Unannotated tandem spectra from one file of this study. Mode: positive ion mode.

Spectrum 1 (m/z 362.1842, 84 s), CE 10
362.1841 Th / 100
197.1282 Th / 5
281.8964 Th / 2

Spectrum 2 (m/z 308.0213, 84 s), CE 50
120.0071 Th / 100
111.0018 Th / 89
143.0098 Th / 67
156.9968 Th / 56
98.0122 Th / 55
134.0046 Th / 50
177.0068 Th / 41
161.0119 Th / 41
129.0180 Th / 40
56.9645 Th / 33
202.9862 Th / 30
158.9958 Th / 26
107.0175 Th / 26
139.0023 Th / 21
144.0071 Th / 21
144.9967 Th / 20
68.9968 Th / 20
166.0021 Th / 19
59.0489 Th / 17
205.0018 Th / 16
162.9912 Th / 15
84.9595 Th / 15
87.0074 Th / 14
223.0124 Th / 13
115.0064 Th / 11
132.0071 Th / 11
184.9754 Th / 11
133.0170 Th / 11
98.9751 Th / 9
101.9965 Th / 9
153.0125 Th / 8
167.9995 Th / 8
179.0225 Th / 8
157.0124 Th / 8
186.9912 Th / 8
144.9806 Th / 7

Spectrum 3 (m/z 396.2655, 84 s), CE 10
396.2654 Th / 100
396.2148 Th / 6
395.9878 Th / 1

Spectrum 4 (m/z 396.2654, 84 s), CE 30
215.1390 Th / 100
102.0914 Th / 87
154.0862 Th / 86
172.0968 Th / 71
197.1284 Th / 49
306.2023 Th / 19
288.1918 Th / 17
290.2075 Th / 16
396.2645 Th / 12
58.0652 Th / 11
216.1427 Th / 8
315.2389 Th / 8
388.2918 Th / 8
272.1968 Th / 7
270.1812 Th / 7
155.0895 Th / 6
192.1227 Th / 6
297.2286 Th / 5
118.0863 Th / 5
219.9662 Th / 5
173.1001 Th / 5
385.2443 Th / 5
245.1498 Th / 4
302.2073 Th / 4
263.1601 Th / 4
310.7205 Th / 4
110.0964 Th / 4
198.1320 Th / 4
333.2490 Th / 4

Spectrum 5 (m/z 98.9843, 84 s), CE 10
98.9843 Th / 100
71.0491 Th / 1
70.0652 Th / 1
56.9647 Th / 1

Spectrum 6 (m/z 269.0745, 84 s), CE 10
269.0744 Th / 100
252.0481 Th / 6
169.0584 Th / 6
251.2006 Th / 3
151.0476 Th / 2

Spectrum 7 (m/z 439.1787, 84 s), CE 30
231.0829 Th / 100
265.0587 Th / 6
232.0864 Th / 6

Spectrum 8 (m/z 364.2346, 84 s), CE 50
154.0863 Th / 100
151.0866 Th / 98
123.0918 Th / 45
196.1445 Th / 40
193.1449 Th / 24
197.1287 Th / 12
153.1024 Th / 11
62.9818 Th / 11
194.1291 Th / 10
110.0965 Th / 8
126.0913 Th / 7
58.0652 Th / 6
82.0651 Th / 6
110.0600 Th / 6
155.0897 Th / 5
102.0914 Th / 4

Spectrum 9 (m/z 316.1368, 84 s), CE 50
158.0183 Th / 100
80.9470 Th / 46
154.9685 Th / 44
62.9808 Th / 41
186.0109 Th / 31
136.9492 Th / 24
143.0308 Th / 22
56.9638 Th / 21
82.9441 Th / 20
70.0642 Th / 14
211.9902 Th / 12
55.0530 Th / 9
93.0689 Th / 9
81.0688 Th / 9
91.0532 Th / 8
83.0481 Th / 7
86.0954 Th / 7
231.0555 Th / 7
67.0532 Th / 6
121.0640 Th / 6
57.0688 Th / 6
69.0688 Th / 6
132.0024 Th / 6
134.9959 Th / 6
183.0911 Th / 6
105.0690 Th / 5
84.9587 Th / 5
61.0386 Th / 5
113.0199 Th / 5
79.0533 Th / 5
85.0274 Th / 5
116.0696 Th / 5
95.0482 Th / 5
176.9382 Th / 5
113.9630 Th / 5
164.9443 Th / 5

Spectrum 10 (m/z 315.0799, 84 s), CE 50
90.9467 Th / 100
158.9732 Th / 90
88.9674 Th / 88
70.9568 Th / 83
176.9838 Th / 69
180.8875 Th / 62
193.0014 Th / 56
108.9573 Th / 53
174.9907 Th / 53
56.9636 Th / 51
207.9398 Th / 50
72.9360 Th / 42
150.9680 Th / 39
251.9300 Th / 33
182.0417 Th / 33
220.9189 Th / 29
269.9406 Th / 29
225.9505 Th / 27
132.0646 Th / 26
72.0797 Th / 25
130.9783 Th / 25
206.9433 Th / 22
70.0640 Th / 22
106.9780 Th / 21
198.8983 Th / 21
146.9958 Th / 21
243.9611 Th / 20
250.9339 Th / 19
257.0742 Th / 19
105.0687 Th / 18
57.0688 Th / 17
132.9575 Th / 17
202.9630 Th / 16
202.9086 Th / 16
239.0635 Th / 16
85.0273 Th / 16

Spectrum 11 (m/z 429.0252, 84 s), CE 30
236.9978 Th / 100
132.9868 Th / 50
147.0024 Th / 6
238.0012 Th / 5

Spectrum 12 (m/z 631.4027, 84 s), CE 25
631.4021 Th / 100
369.2496 Th / 18
460.3130 Th / 14
338.1187 Th / 7
263.1603 Th / 6
459.2810 Th / 6
264.2688 Th / 6
176.0659 Th / 5
612.6073 Th / 3
262.2533 Th / 2
388.0983 Th / 2
197.1287 Th / 2
172.0971 Th / 2
461.3157 Th / 2
613.6120 Th / 2
370.2527 Th / 1
226.0453 Th / 1
248.0872 Th / 1
282.2792 Th / 1
288.1920 Th / 1
265.2725 Th / 1
267.0587 Th / 1
154.0864 Th / 1

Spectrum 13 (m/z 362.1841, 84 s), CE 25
197.1284 Th / 100
362.1841 Th / 16
198.1320 Th / 6

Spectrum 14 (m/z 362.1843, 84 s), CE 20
197.1284 Th / 100
362.1841 Th / 60
198.1320 Th / 6

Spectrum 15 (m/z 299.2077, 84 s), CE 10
299.2078 Th / 100
290.6938 Th / 3
281.2477 Th / 1
290.2023 Th / 1
263.2368 Th / 1
281.9222 Th / 1
291.1955 Th / 1
280.2353 Th / 1

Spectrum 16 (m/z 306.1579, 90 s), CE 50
154.0863 Th / 100
136.0524 Th / 91
179.0946 Th / 37
197.1285 Th / 19
110.0965 Th / 16
126.0914 Th / 13
82.0653 Th / 13
153.1023 Th / 12
118.0419 Th / 9
110.0601 Th / 8
56.0496 Th / 7
125.1074 Th / 7
136.0756 Th / 7
155.0895 Th / 5
109.0761 Th / 4

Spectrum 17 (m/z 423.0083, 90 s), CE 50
161.0119 Th / 100
143.0013 Th / 70
56.9645 Th / 50
84.9594 Th / 31
205.0018 Th / 25
124.9907 Th / 21
186.9912 Th / 21
162.9911 Th / 18
116.9857 Th / 15
179.0225 Th / 14
98.9751 Th / 13
134.9962 Th / 13
177.0068 Th / 10
144.9806 Th / 8
158.9963 Th / 8
223.0124 Th / 7
133.0170 Th / 7
102.9700 Th / 6
115.0064 Th / 6
100.9907 Th / 5
168.9806 Th / 4
181.0017 Th / 4

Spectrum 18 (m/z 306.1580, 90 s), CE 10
306.1579 Th / 100
305.2481 Th / 1

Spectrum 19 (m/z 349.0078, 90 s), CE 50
174.9911 Th / 100
56.9642 Th / 79
193.0017 Th / 57
143.0011 Th / 46
161.0118 Th / 44
84.9592 Th / 19
146.9961 Th / 19
156.9805 Th / 19
124.9906 Th / 18
128.9855 Th / 15
186.9911 Th / 12
162.9910 Th / 10
101.9758 Th / 7
144.9805 Th / 7
158.9961 Th / 6
116.9855 Th / 6
205.0018 Th / 6
134.9960 Th / 6
115.0062 Th / 5
110.9749 Th / 5
102.9698 Th / 5
177.0067 Th / 5
133.0168 Th / 5
168.9805 Th / 4
98.9749 Th / 4

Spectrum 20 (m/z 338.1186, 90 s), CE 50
176.0659 Th / 100
62.9820 Th / 13
55.0545 Th / 6
81.0701 Th / 6
86.0966 Th / 6
69.0701 Th / 6
67.0545 Th / 6
188.0659 Th / 6
70.0653 Th / 6
95.0857 Th / 5

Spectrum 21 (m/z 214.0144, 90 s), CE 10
214.0144 Th / 100
136.0368 Th / 8
170.0245 Th / 4
172.9563 Th / 2
149.9402 Th / 1
126.9823 Th / 1
131.9296 Th / 1

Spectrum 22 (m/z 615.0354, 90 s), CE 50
161.0115 Th / 100
143.0009 Th / 76
205.0014 Th / 51
186.9908 Th / 29
223.0120 Th / 28
84.9591 Th / 28
124.9904 Th / 25
56.9641 Th / 22
116.9853 Th / 17
98.9747 Th / 17
179.0221 Th / 15
162.9908 Th / 13
134.9958 Th / 12
177.0065 Th / 10
248.9912 Th / 10
144.9802 Th / 8
158.9959 Th / 7
267.0018 Th / 6
102.9696 Th / 5
115.0060 Th / 5
168.9802 Th / 5
133.0166 Th / 4
100.9904 Th / 4

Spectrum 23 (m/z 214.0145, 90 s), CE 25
214.0145 Th / 100
149.9403 Th / 85
196.1332 Th / 73
136.0368 Th / 66
70.0649 Th / 46
131.9297 Th / 39
154.1226 Th / 23
68.0493 Th / 17
150.1276 Th / 16
81.0333 Th / 15
170.0246 Th / 14
84.9595 Th / 13
114.0548 Th / 11
113.9635 Th / 11
112.0994 Th / 10
56.9646 Th / 10
116.0704 Th / 9
158.0125 Th / 9
126.9822 Th / 8
90.9031 Th / 8
84.0806 Th / 8
112.0755 Th / 7
84.0441 Th / 7
154.0862 Th / 7
196.0968 Th / 7
131.9741 Th / 6
85.0282 Th / 6
69.0333 Th / 6
128.0704 Th / 6
140.0018 Th / 6
187.0027 Th / 6
62.9815 Th / 5
92.0468 Th / 5
57.0332 Th / 5
167.9509 Th / 5
69.0696 Th / 5

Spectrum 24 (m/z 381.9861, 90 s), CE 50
112.0991 Th / 100
70.0647 Th / 40
217.0267 Th / 36
102.0546 Th / 24
80.9474 Th / 20
74.0596 Th / 19
99.0912 Th / 19
97.0756 Th / 16
102.9711 Th / 16
158.0130 Th / 14
171.0213 Th / 14
186.0447 Th / 13
116.9866 Th / 12
131.0024 Th / 11
156.9817 Th / 10
88.0388 Th / 10
111.0912 Th / 9
58.0646 Th / 8
62.9811 Th / 7
143.0022 Th / 7
113.1067 Th / 6
212.0239 Th / 6
111.9712 Th / 6
112.9916 Th / 6
189.0318 Th / 6
156.0889 Th / 5
177.0077 Th / 5
114.9710 Th / 5
82.9443 Th / 5
154.0183 Th / 5
154.9691 Th / 4
115.9787 Th / 4

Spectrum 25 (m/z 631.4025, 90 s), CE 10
631.4022 Th / 100
338.1186 Th / 4
388.0980 Th / 2
226.0448 Th / 1
267.0591 Th / 1
176.0659 Th / 1

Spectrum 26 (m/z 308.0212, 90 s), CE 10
212.0076 Th / 100
221.0129 Th / 5
147.0286 Th / 5
175.0236 Th / 5

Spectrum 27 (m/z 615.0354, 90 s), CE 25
404.9972 Th / 100
423.0078 Th / 83
248.9913 Th / 46
267.0019 Th / 42
317.0176 Th / 36
361.0074 Th / 24
205.0015 Th / 17
337.0074 Th / 16
386.9868 Th / 12
223.0121 Th / 12
318.9968 Th / 10
273.0277 Th / 9
342.9968 Th / 9
335.0281 Th / 8
299.0070 Th / 8
255.0171 Th / 8
406.0005 Th / 7
186.9909 Th / 6
229.0379 Th / 6
424.0112 Th / 6
211.0273 Th / 5
275.0070 Th / 5
231.0171 Th / 4
379.0180 Th / 4

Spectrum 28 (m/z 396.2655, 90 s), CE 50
154.0863 Th / 100
102.0914 Th / 40
197.1286 Th / 29
172.0969 Th / 20
58.0652 Th / 12
110.0965 Th / 9
215.1390 Th / 8
155.0896 Th / 7
126.0914 Th / 5
118.0863 Th / 5
110.0601 Th / 5
82.0652 Th / 4

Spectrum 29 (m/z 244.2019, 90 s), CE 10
244.2020 Th / 100
197.1285 Th / 2
220.9694 Th / 1
198.1322 Th / 1
227.1753 Th / 1
181.9901 Th / 1
132.1021 Th / 1

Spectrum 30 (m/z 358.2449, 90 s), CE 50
154.0863 Th / 100
153.1024 Th / 35
171.1128 Th / 34
196.1445 Th / 19
197.1286 Th / 8
110.0965 Th / 5
155.0895 Th / 5
100.0758 Th / 5
126.0914 Th / 4
82.0652 Th / 4
110.0601 Th / 4

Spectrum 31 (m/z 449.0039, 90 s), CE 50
158.0182 Th / 100
186.0107 Th / 15
257.9779 Th / 14
211.9901 Th / 11
62.9809 Th / 7
154.9684 Th / 6
132.0024 Th / 6

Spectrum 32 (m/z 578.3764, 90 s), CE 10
578.3760 Th / 100
215.0161 Th / 3
482.9147 Th / 1
431.9307 Th / 1
460.9549 Th / 1
482.4143 Th / 1

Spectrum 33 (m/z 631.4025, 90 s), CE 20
631.4019 Th / 100
338.1185 Th / 9
264.2686 Th / 4
369.2495 Th / 4
388.0978 Th / 3
460.3131 Th / 3
612.6070 Th / 3
176.0659 Th / 2
262.2528 Th / 1
267.0589 Th / 1
459.2809 Th / 1
226.0451 Th / 1
339.1218 Th / 1
613.6106 Th / 1
263.1601 Th / 1
265.2722 Th / 1
248.0870 Th / 1
282.2788 Th / 1

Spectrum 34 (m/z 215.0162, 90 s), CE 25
215.0161 Th / 100
84.9598 Th / 32
170.1175 Th / 23
196.1332 Th / 16
198.1123 Th / 16
70.0652 Th / 12
56.9649 Th / 10
72.0809 Th / 9
86.0965 Th / 9
152.1071 Th / 9
81.0336 Th / 8
126.0914 Th / 8
206.0699 Th / 7
128.0706 Th / 7
62.9818 Th / 6
102.9703 Th / 6
84.0808 Th / 6
149.9403 Th / 6
169.0106 Th / 6
84.0445 Th / 6
189.0433 Th / 5
154.1225 Th / 5
80.9479 Th / 5
137.0708 Th / 5
96.0444 Th / 5
168.1020 Th / 5
91.0542 Th / 5
69.0699 Th / 5
85.0284 Th / 5
116.0705 Th / 5
196.0967 Th / 4
86.0600 Th / 4
158.0123 Th / 4
112.0755 Th / 4
154.0861 Th / 4
193.0385 Th / 4

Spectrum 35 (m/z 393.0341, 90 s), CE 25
275.0069 Th / 100
193.0010 Th / 68
219.9656 Th / 58
174.9903 Th / 28
293.0175 Th / 15
256.9962 Th / 7
276.0102 Th / 5
306.9709 Th / 5
288.9603 Th / 4

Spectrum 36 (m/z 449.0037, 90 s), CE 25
257.9775 Th / 100
258.9801 Th / 7
158.0177 Th / 6
372.0450 Th / 5

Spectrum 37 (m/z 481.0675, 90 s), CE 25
236.9980 Th / 100
132.9872 Th / 15
347.9511 Th / 7
259.9716 Th / 5
238.0014 Th / 5

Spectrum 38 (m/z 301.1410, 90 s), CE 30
85.0285 Th / 100
206.0335 Th / 77
188.0229 Th / 64
80.9479 Th / 54
72.0809 Th / 48
187.0026 Th / 35
146.9966 Th / 32
205.0131 Th / 31
176.0658 Th / 29
157.1336 Th / 26
154.9691 Th / 25
86.0965 Th / 24
128.9860 Th / 22
132.9872 Th / 22
224.0802 Th / 20
98.0965 Th / 19
170.0423 Th / 19
206.0697 Th / 18
162.0437 Th / 17
255.0678 Th / 16
62.9818 Th / 15
95.0855 Th / 12
188.9446 Th / 12
60.0808 Th / 12
57.0699 Th / 11
56.9649 Th / 11
176.0293 Th / 11
81.0698 Th / 11
185.1285 Th / 10
189.0159 Th / 10
134.9963 Th / 9
89.0597 Th / 9
109.1010 Th / 8
86.0317 Th / 8
301.1418 Th / 8
241.0131 Th / 8

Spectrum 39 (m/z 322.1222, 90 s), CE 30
219.0586 Th / 100
125.0168 Th / 38
278.1321 Th / 21
60.0809 Th / 19
62.9818 Th / 10
220.0622 Th / 6
80.9479 Th / 5
210.0048 Th / 4
86.0965 Th / 4

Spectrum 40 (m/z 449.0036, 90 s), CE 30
257.9774 Th / 100
158.0176 Th / 18
258.9804 Th / 6

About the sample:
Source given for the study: Homo sapiens
Project: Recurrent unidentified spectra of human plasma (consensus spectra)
